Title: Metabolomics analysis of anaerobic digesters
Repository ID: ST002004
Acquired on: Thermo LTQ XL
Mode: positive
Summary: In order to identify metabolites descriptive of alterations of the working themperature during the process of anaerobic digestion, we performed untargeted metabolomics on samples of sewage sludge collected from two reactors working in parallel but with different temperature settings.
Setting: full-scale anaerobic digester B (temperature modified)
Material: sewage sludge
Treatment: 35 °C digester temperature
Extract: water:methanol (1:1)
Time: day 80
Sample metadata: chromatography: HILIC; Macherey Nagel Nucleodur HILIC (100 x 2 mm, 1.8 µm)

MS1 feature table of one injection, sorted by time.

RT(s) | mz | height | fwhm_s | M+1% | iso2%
995 | 207.159 | 9.5e3 | 23 | - | -
996 | 183.061 | 1.4e4 | 21 | - | -
997 | 158.985 | 1.5e4 | 31 | - | -
997 | 164.119 | 1.2e4 | 6 | - | -
999 | 158.996 | 2.9e5 | 8 | - | -
999 | 200.019 | 2.5e4 | 27 | - | -
999 | 391.224 | 1.1e4 | 12 | - | -
999 | 163.132 | 9.2e3 | 10 | - | -
1000 | 146.093 | 3.2e4 | 6 | - | -
1000 | 151.096 | 1.6e4 | 29 | - | -
1000 | 104.992 | 1.6e4 | 34 | - | -
1000 | 325.953 | 8.6e3 | 10 | - | -
1002 | 268.102 | 1.2e4 | 23 | - | -
1002 | 567.328 | 9.8e3 | 10 | - | -
1002 | 185.021 | 8.0e3 | 8 | - | -
1003 | 176.139 | 2.2e4 | 37 | - | -
1003 | 406.202 | 7.8e3 | 14 | - | -
1003 | 165.109 | 2.5e5 | 8 | - | -
1003 | 317.988 | 1.3e4 | 32 | - | -
1003 | 268.103 | 1.3e4 | 14 | - | -
1003 | 241.528 | 1.1e4 | 18 | - | -
1004 | 158.996 | 2.1e5 | 18 | - | -
1004 | 414.321 | 1.7e4 | 26 | - | -
1004 | 98.975 | 1.2e4 | 4 | - | -
1004 | 297.966 | 7.8e3 | 7 | - | -
1005 | 208.990 | 4.6e4 | 102 | - | -
1006 | 184.045 | 1.6e4 | 23 | - | -
1006 | 117.113 | 1.4e4 | 41 | - | -
1007 | 112.895 | 2.2e4 | 21 | - | -
1007 | 204.945 | 1.0e4 | 9 | - | -
1007 | 164.971 | 8.3e3 | 8 | - | -
1007 | 239.106 | 7.3e3 | 5 | - | -
1008 | 358.367 | 9.2e3 | 10 | - | -
1009 | 287.116 | 8.9e4 | 41 | - | -
1009 | 458.347 | 2.1e4 | 12 | - | -
1009 | 146.094 | 2.1e4 | 5 | - | -
1009 | 104.107 | 1.5e4 | 53 | - | -
1009 | 60.057 | 1.1e4 | 59 | - | -
1009 | 202.019 | 7.4e3 | 13 | - | -
1010 | 325.072 | 1.9e4 | 20 | - | -
1010 | 326.066 | 1.7e4 | 17 | - | -
1010 | 306.263 | 1.1e4 | 5 | - | -
1011 | 316.001 | 3.0e4 | 12 | - | -
1011 | 193.143 | 1.2e4 | 12 | - | -
1011 | 256.947 | 8.9e3 | 9 | - | -
1011 | 123.089 | 7.6e3 | 4 | - | -
1011 | 309.098 | 7.5e3 | 12 | - | -
1012 | 81.988 | 2.7e4 | 6 | - | -
1012 | 155.154 | 9.8e3 | 16 | - | -
1012 | 150.094 | 1.0e4 | 11 | - | -
1012 | 420.279 | 1.0e4 | 35 | - | -
1013 | 286.108 | 1.4e4 | 4 | - | -
1014 | 182.991 | 1.6e4 | 73 | - | -
1014 | 255.989 | 1.5e4 | 12 | - | -
1014 | 317.989 | 1.0e4 | 14 | - | -
1015 | 204.994 | 1.2e5 | 143 | - | -
1015 | 105.042 | 1.7e4 | 26 | - | -
1015 | 164.096 | 8.1e3 | 6 | - | -
1015 | 200.996 | 7.9e3 | 9 | - | -
1016 | 158.985 | 1.4e4 | 23 | - | -
1016 | 370.331 | 7.8e3 | 10 | - | -
1017 | 200.019 | 2.3e4 | 7 | - | -
1017 | 166.113 | 1.6e4 | 28 | - | -
1018 | 98.975 | 1.6e4 | 8 | - | -
1018 | 202.019 | 1.3e4 | 5 | - | -
1018 | 323.954 | 1.0e4 | 12 | - | -
1018 | 256.953 | 9.6e3 | 7 | - | -
1019 | 223.005 | 3.9e4 | 130 | - | -
1019 | 87.091 | 3.4e4 | 29 | - | -
1019 | 507.328 | 1.6e4 | 8 | - | -
1019 | 358.012 | 1.4e4 | 14 | - | -
1019 | 207.159 | 1.1e4 | 4 | - | -
1019 | 193.143 | 9.0e3 | 25 | - | -
1019 | 243.287 | 8.3e3 | 6 | - | -
1019 | 153.090 | 7.5e3 | 6 | - | -
1020 | 167.963 | 4.9e4 | 124 | - | -
1020 | 139.968 | 1.4e4 | 39 | - | -
1020 | 302.305 | 1.0e4 | 4 | - | -
1020 | 217.104 | 9.4e3 | 8 | - | -
1020 | 112.896 | 2.3e4 | 19 | - | -
1020 | 204.944 | 9.7e3 | 7 | - | -
1021 | 158.996 | 2.3e5 | 15 | - | -
1021 | 98.975 | 2.7e4 | 4 | - | -
1022 | 200.029 | 1.4e4 | 17 | - | -
1022 | 286.106 | 1.1e4 | 14 | - | -
1023 | 165.109 | 2.1e5 | 4 | - | -
1023 | 201.020 | 7.6e3 | 6 | - | -
1024 | 164.140 | 1.4e4 | 15 | - | -
1024 | 164.079 | 1.4e4 | 35 | - | -
1024 | 223.989 | 1.0e4 | 89 | - | -
1024 | 166.116 | 8.9e3 | 8 | - | -
1025 | 131.162 | 1.5e4 | 18 | - | -
1026 | 287.116 | 8.4e4 | 5 | - | -
1026 | 202.019 | 1.3e4 | 7 | - | -
1026 | 241.528 | 1.2e4 | 12 | - | -
1026 | 289.113 | 8.7e3 | 8 | - | -
1027 | 268.101 | 1.5e4 | 8 | - | -
1027 | 286.122 | 7.7e3 | 8 | - | -
1028 | 104.992 | 2.1e4 | 13 | - | -
1028 | 65.019 | 9.0e3 | 14 | - | -
1028 | 567.328 | 8.9e3 | 16 | - | -
1028 | 59.054 | 7.8e3 | 17 | - | -
1028 | 206.991 | 6.0e4 | 101 | 18 | -
1028 | 146.980 | 2.5e4 | 14 | - | -
1028 | 183.061 | 1.1e4 | 5 | - | -
1028 | 199.005 | 7.9e3 | 33 | - | -
1028 | 100.112 | 7.7e3 | 16 | - | -
1029 | 414.321 | 2.0e4 | 22 | - | -
1029 | 105.042 | 1.6e4 | 34 | - | -
1029 | 158.986 | 9.7e3 | 14 | - | -
1029 | 139.989 | 7.4e3 | 13 | - | -
1030 | 166.966 | 1.0e4 | 29 | - | -
1030 | 217.104 | 8.0e3 | 17 | - | -
1031 | 267.172 | 1.1e4 | 18 | - | -
1032 | 158.012 | 1.0e5 | 4 | - | -
1032 | 59.061 | 3.7e4 | 4 | - | -
1032 | 411.321 | 9.0e3 | 8 | - | -
1032 | 139.991 | 8.5e3 | 21 | - | -
1032 | 262.981 | 8.3e3 | 13 | - | -
1032 | 212.086 | 7.8e3 | 10 | - | -
1033 | 165.109 | 2.1e5 | 4 | - | -
1033 | 101.070 | 4.9e4 | 34 | - | -
1033 | 286.108 | 1.2e4 | 11 | - | -
1035 | 114.892 | 7.5e3 | 10 | - | -
1036 | 200.042 | 9.0e3 | 28 | - | -
1036 | 298.994 | 8.0e3 | 6 | - | -
1037 | 268.097 | 2.5e4 | 4 | - | -
1037 | 104.992 | 1.4e4 | 9 | - | -
1037 | 199.180 | 1.3e4 | 12 | - | -
1037 | 205.998 | 9.9e3 | 21 | - | -
1038 | 164.121 | 1.3e4 | 12 | - | -
1038 | 117.113 | 1.1e4 | 22 | - | -
1039 | 256.947 | 9.7e3 | 19 | - | -
1039 | 167.110 | 8.2e3 | 20 | - | -
1040 | 101.070 | 5.2e4 | 12 | - | -
1040 | 185.974 | 1.0e4 | 6 | - | -
1040 | 166.116 | 1.0e4 | 6 | - | -
1040 | 261.131 | 7.7e3 | 9 | - | -
1041 | 227.001 | 1.4e4 | 14 | - | -
1042 | 158.996 | 2.0e5 | 39 | - | -
1042 | 74.096 | 1.6e5 | 155 | - | -
1042 | 98.975 | 2.5e4 | 4 | - | -
1042 | 391.284 | 1.5e4 | 34 | - | -
1042 | 323.954 | 1.2e4 | 21 | - | -
1043 | 164.106 | 5.0e4 | 6 | - | -
1043 | 114.091 | 2.3e4 | 9 | - | -
1043 | 567.328 | 9.4e3 | 18 | - | -
1043 | 480.280 | 8.3e3 | 6 | - | -
1044 | 204.141 | 1.5e4 | 27 | - | -
1044 | 255.989 | 9.7e3 | 30 | - | -
1044 | 277.477 | 9.1e3 | 10 | - | -
1044 | 185.021 | 8.7e3 | 4 | - | -
1045 | 166.114 | 1.5e4 | 49 | - | -
1045 | 139.968 | 1.1e4 | 40 | - | -
1045 | 326.068 | 1.1e4 | 11 | - | -
1045 | 79.990 | 8.4e3 | 5 | - | -
1045 | 200.996 | 7.7e3 | 10 | - | -
1045 | 286.119 | 3.3e4 | 7 | - | -
1045 | 200.019 | 2.0e4 | 29 | - | -
1045 | 82.970 | 1.2e4 | 128 | - | -
1045 | 474.973 | 8.5e3 | 19 | - | -
1045 | 109.076 | 8.1e3 | 6 | - | -
1046 | 130.159 | 1.9e5 | 30 | 4 | -
1046 | 267.171 | 1.0e4 | 10 | - | -
1046 | 317.989 | 9.9e3 | 29 | - | -
1047 | 325.072 | 2.3e4 | 11 | - | -
1047 | 207.159 | 1.2e4 | 20 | - | -
1047 | 150.094 | 1.0e4 | 4 | - | -
1047 | 358.011 | 9.8e3 | 7 | - | -
1048 | 358.368 | 1.5e4 | 16 | - | -
1048 | 165.050 | 1.2e4 | 13 | - | -
1048 | 65.019 | 1.2e4 | 7 | - | -
1049 | 104.992 | 1.7e4 | 44 | - | -
1049 | 81.520 | 1.0e4 | 7 | - | -
1050 | 237.978 | 1.4e4 | 30 | - | -
1050 | 182.947 | 1.3e4 | 103 | - | -
1050 | 60.057 | 1.0e4 | 59 | - | -
1050 | 330.336 | 9.0e3 | 9 | - | -
1051 | 200.028 | 1.7e4 | 16 | - | -
1053 | 98.975 | 1.7e4 | 6 | - | -
1053 | 165.109 | 2.3e5 | 10 | - | -
1053 | 507.327 | 9.5e3 | 10 | - | -
1053 | 193.142 | 9.0e3 | 15 | - | -
1054 | 81.987 | 3.9e4 | 22 | - | -
1054 | 306.264 | 1.0e4 | 48 | - | -
1055 | 287.116 | 9.3e4 | 46 | - | -
1055 | 164.106 | 6.2e4 | 12 | - | -
1055 | 87.091 | 1.8e4 | 14 | - | -
1055 | 261.130 | 9.3e3 | 9 | - | -
1055 | 309.098 | 9.2e3 | 18 | - | -
1055 | 109.076 | 8.5e3 | 10 | - | -
1056 | 458.349 | 1.2e4 | 15 | - | -
1056 | 177.007 | 1.0e4 | 29 | - | -
1056 | 191.022 | 9.0e3 | 9 | - | -
1057 | 100.112 | 8.0e3 | 18 | - | -
1058 | 158.985 | 1.6e4 | 28 | - | -
1058 | 105.042 | 1.6e4 | 16 | - | -
1058 | 183.061 | 1.2e4 | 10 | - | -
1058 | 117.113 | 1.1e4 | 16 | - | -
1059 | 165.109 | 2.8e5 | 17 | - | -
1059 | 419.276 | 2.9e4 | 125 | - | -
1059 | 124.094 | 2.0e4 | 25 | - | -
1059 | 104.992 | 1.4e4 | 4 | - | -
1059 | 298.994 | 9.2e3 | 12 | - | -
1059 | 256.952 | 8.5e3 | 28 | - | -
1060 | 164.120 | 1.7e4 | 11 | - | -
1060 | 286.107 | 1.5e4 | 23 | - | -
1060 | 274.274 | 1.4e4 | 4 | - | -
1060 | 321.957 | 1.3e4 | 66 | - | -
1060 | 243.287 | 1.1e4 | 63 | - | -
1060 | 212.087 | 8.1e3 | 13 | - | -
1061 | 196.952 | 1.3e5 | 72 | - | -
1061 | 166.966 | 1.3e4 | 66 | - | -
1061 | 302.305 | 1.3e4 | 9 | - | -
1061 | 184.990 | 8.8e3 | 19 | - | -
1061 | 358.011 | 8.6e3 | 5 | - | -
1061 | 207.993 | 8.5e3 | 25 | - | -
1062 | 377.007 | 1.2e4 | 18 | - | -
1062 | 77.071 | 2.2e4 | 42 | - | -
1062 | 167.110 | 1.5e4 | 5 | - | -
1063 | 164.099 | 1.2e4 | 30 | - | -
1063 | 163.132 | 7.7e3 | 14 | - | -
1063 | 330.336 | 7.4e3 | 9 | - | -
1064 | 268.097 | 2.3e4 | 11 | - | -
1064 | 200.019 | 1.6e4 | 12 | - | -
1064 | 109.076 | 8.3e3 | 12 | - | -
1066 | 158.985 | 1.1e4 | 33 | - | -
1067 | 114.091 | 2.1e4 | 16 | - | -
1067 | 87.091 | 1.4e4 | 50 | - | -
1067 | 237.944 | 1.1e4 | 10 | - | -
1067 | 193.143 | 1.0e4 | 21 | - | -
1068 | 289.112 | 7.6e3 | 29 | - | -
1069 | 105.042 | 1.5e4 | 11 | - | -
1069 | 164.079 | 1.5e4 | 36 | - | -
1069 | 104.107 | 1.3e4 | 9 | - | -
1069 | 326.068 | 1.3e4 | 12 | - | -
1069 | 65.019 | 8.4e3 | 26 | - | -
1070 | 199.180 | 1.1e4 | 40 | - | -
1070 | 420.279 | 9.5e3 | 7 | - | -
1070 | 139.989 | 7.9e3 | 25 | - | -
1070 | 164.106 | 6.9e4 | 21 | - | -
1072 | 171.149 | 6.5e4 | 679 | - | -
1072 | 81.987 | 3.5e4 | 26 | - | -
1072 | 326.066 | 1.6e4 | 37 | - | -
1072 | 168.122 | 9.9e3 | 30 | - | -
1073 | 567.328 | 7.9e3 | 11 | - | -
1074 | 60.063 | 2.4e4 | 11 | - | -
1074 | 98.975 | 1.4e4 | 18 | - | -
1074 | 274.274 | 7.6e3 | 23 | - | -
1075 | 325.072 | 1.6e4 | 14 | - | -
1075 | 105.042 | 1.4e4 | 13 | - | -
1075 | 398.003 | 7.4e3 | 4 | - | -
1076 | 364.091 | 1.9e4 | 13 | - | -
1076 | 268.103 | 1.2e4 | 54 | - | -
1076 | 219.037 | 1.0e4 | 36 | - | -
1076 | 202.027 | 7.8e3 | 5 | - | -
1077 | 165.109 | 2.3e5 | 9 | - | -
1077 | 213.934 | 1.1e4 | 47 | - | -
1077 | 185.974 | 1.1e4 | 46 | - | -
1077 | 358.367 | 9.4e3 | 8 | - | -
1078 | 114.091 | 1.9e4 | 7 | - | -
1078 | 222.005 | 1.4e4 | 11 | - | -
1078 | 96.921 | 1.2e4 | 63 | - | -
1078 | 267.171 | 1.1e4 | 35 | - | -
1078 | 309.099 | 8.7e3 | 27 | - | -
1078 | 146.094 | 2.1e4 | 4 | - | -
1078 | 158.981 | 7.9e3 | 16 | - | -
1078 | 183.061 | 7.5e3 | 4 | - | -
1079 | 372.347 | 8.8e3 | 21 | - | -
1080 | 163.132 | 8.9e3 | 11 | - | -
1081 | 130.159 | 1.9e5 | 103 | - | -
1081 | 370.331 | 7.5e3 | 7 | - | -
1082 | 223.005 | 2.6e4 | 36 | - | -
1082 | 118.086 | 1.9e4 | 4 | - | -
1083 | 98.975 | 1.7e4 | 47 | - | -
1083 | 302.305 | 1.2e4 | 35 | - | -
1084 | 140.001 | 3.5e5 | 6 | - | -
1084 | 323.954 | 9.3e3 | 14 | - | -
1085 | 60.063 | 3.1e4 | 30 | - | -
1085 | 146.093 | 2.3e4 | 9 | - | -
1085 | 325.072 | 1.5e4 | 8 | - | -
1085 | 198.950 | 1.2e4 | 15 | - | -
1086 | 114.091 | 1.7e4 | 6 | - | -
1086 | 155.154 | 1.2e4 | 13 | - | -
1087 | 507.327 | 1.1e4 | 37 | - | -
1087 | 158.996 | 1.2e5 | 45 | - | -
1087 | 158.012 | 7.9e4 | 73 | - | -
1087 | 112.895 | 2.3e4 | 19 | - | -
1087 | 325.072 | 1.7e4 | 7 | - | -
1087 | 420.279 | 8.7e3 | 13 | - | -
1087 | 117.113 | 8.5e3 | 13 | - | -
1087 | 212.086 | 7.6e3 | 9 | - | -
1088 | 167.110 | 9.3e3 | 10 | - | -
1088 | 165.050 | 7.6e3 | 8 | - | -
1089 | 200.019 | 1.6e4 | 21 | - | -
1089 | 286.107 | 1.5e4 | 13 | - | -
1089 | 286.122 | 1.5e4 | 30 | - | -
1090 | 140.001 | 3.1e5 | 5 | - | -
1090 | 192.141 | 6.1e4 | 188 | - | -
1090 | 120.966 | 2.7e4 | 7 | - | -
1090 | 59.061 | 2.6e4 | 5 | - | -
1090 | 96.921 | 1.3e4 | 31 | - | -
1090 | 166.116 | 7.5e3 | 12 | - | -
1091 | 165.109 | 2.5e5 | 6 | - | -
1092 | 80.993 | 1.2e4 | 29 | - | -
1092 | 202.027 | 1.1e4 | 37 | - | -
1092 | 183.061 | 1.0e4 | 5 | - | -
1092 | 172.152 | 7.6e3 | 9 | - | -
1092 | 256.951 | 7.6e3 | 10 | - | -
1093 | 146.094 | 2.0e4 | 4 | - | -
1093 | 109.076 | 9.8e3 | 14 | - | -
1094 | 164.121 | 1.1e4 | 6 | - | -
1095 | 165.109 | 2.4e5 | 4 | - | -
1095 | 326.067 | 1.8e4 | 18 | - | -
1095 | 286.107 | 1.7e4 | 21 | - | -
1095 | 105.042 | 1.6e4 | 26 | - | -
1095 | 200.027 | 1.4e4 | 25 | - | -
1095 | 391.284 | 1.4e4 | 56 | - | -
1096 | 158.985 | 1.3e4 | 29 | - | -
1096 | 200.042 | 7.8e3 | 14 | - | -
1096 | 202.018 | 7.7e3 | 9 | - | -
1097 | 167.110 | 9.9e3 | 4 | - | -
1097 | 164.093 | 8.5e3 | 11 | - | -
1097 | 449.216 | 7.9e3 | 5 | - | -
1098 | 164.120 | 1.5e4 | 9 | - | -
1098 | 261.131 | 7.8e3 | 11 | - | -
1099 | 164.125 | 8.8e3 | 5 | - | -
1100 | 166.106 | 1.8e5 | 194 | - | -
1100 | 237.979 | 1.3e4 | 33 | - | -
1100 | 377.007 | 7.3e3 | 4 | - | -
1101 | 158.987 | 7.4e3 | 5 | - | -
1102 | 112.896 | 9.7e3 | 7 | - | -
1102 | 193.143 | 8.5e3 | 13 | - | -
1103 | 140.001 | 3.6e5 | 16 | - | -
1103 | 358.367 | 8.6e3 | 5 | - | -
1104 | 124.086 | 1.6e4 | 26 | - | -
1104 | 158.985 | 1.3e4 | 15 | - | -
1104 | 358.012 | 7.7e3 | 4 | - | -
1105 | 59.060 | 3.2e4 | 14 | - | -
1105 | 164.140 | 1.2e4 | 6 | - | -
1105 | 237.944 | 8.9e3 | 24 | - | -
1106 | 81.988 | 3.6e4 | 28 | - | -
1106 | 104.107 | 1.5e4 | 18 | - | -
1106 | 59.062 | 9.7e3 | 19 | - | -
1106 | 207.993 | 8.5e3 | 12 | - | -
1106 | 220.020 | 8.4e3 | 14 | - | -
1107 | 326.068 | 1.5e4 | 10 | - | -
1107 | 242.088 | 1.4e4 | 7 | - | -
1107 | 164.079 | 1.4e4 | 18 | - | -
1107 | 164.120 | 1.3e4 | 13 | - | -
1108 | 77.071 | 1.4e4 | 11 | - | -
1108 | 82.970 | 1.0e4 | 87 | - | -
1110 | 182.947 | 9.9e3 | 16 | - | -
1110 | 151.096 | 8.9e3 | 33 | - | -
1111 | 146.093 | 3.0e4 | 5 | - | -
1112 | 274.274 | 1.1e4 | 33 | - | -
1113 | 140.001 | 3.0e5 | 4 | - | -
1113 | 146.094 | 2.2e4 | 7 | - | -
1113 | 164.113 | 9.3e4 | 27 | - | -
1113 | 286.121 | 2.1e4 | 13 | - | -
1113 | 200.019 | 1.8e4 | 14 | - | -
1113 | 507.328 | 1.4e4 | 30 | - | -
1113 | 60.045 | 1.2e4 | 11 | - | -
1113 | 406.202 | 7.7e3 | 10 | - | -
1114 | 158.153 | 7.6e3 | 23 | - | -
1115 | 140.001 | 3.1e5 | 4 | - | -
1115 | 181.028 | 3.0e5 | 60 | - | -
1116 | 168.122 | 1.0e4 | 25 | - | -
1116 | 117.113 | 7.5e3 | 22 | - | -
1118 | 242.087 | 1.5e4 | 15 | - | -
1119 | 268.103 | 2.1e4 | 6 | - | -
1119 | 77.071 | 1.4e4 | 21 | - | -
1120 | 87.091 | 1.2e4 | 25 | - | -
1120 | 204.944 | 7.5e3 | 6 | - | -
1121 | 141.005 | 1.2e4 | 23 | - | -
1121 | 104.107 | 1.2e4 | 17 | - | -
1121 | 302.305 | 8.8e3 | 18 | - | -
1121 | 261.130 | 8.7e3 | 14 | - | -
1121 | 166.116 | 7.8e3 | 7 | - | -
1121 | 105.042 | 1.4e4 | 9 | - | -
1121 | 138.938 | 8.8e3 | 28 | - | -
1122 | 164.140 | 1.5e4 | 25 | - | -
1122 | 398.002 | 9.2e3 | 5 | - | -
1123 | 414.953 | 1.3e4 | 17 | - | -
1123 | 117.113 | 7.4e3 | 13 | - | -
1123 | 420.279 | 7.3e3 | 26 | - | -
1124 | 325.073 | 1.8e4 | 36 | - | -
1124 | 289.113 | 9.2e3 | 15 | - | -
1125 | 104.992 | 1.6e4 | 18 | - | -
1125 | 326.065 | 1.4e4 | 33 | - | -
1126 | 326.068 | 1.6e4 | 10 | - | -
1126 | 158.985 | 1.1e4 | 52 | - | -
1127 | 199.180 | 1.2e4 | 91 | - | -
1127 | 139.990 | 9.7e3 | 51 | - | -
1127 | 194.664 | 8.5e3 | 98 | - | -
1127 | 243.287 | 8.1e3 | 11 | - | -
1127 | 80.993 | 7.3e3 | 22 | - | -
1128 | 212.086 | 8.7e3 | 5 | - | -
1129 | 164.106 | 6.9e4 | 15 | - | -
1129 | 81.988 | 3.2e4 | 10 | - | -
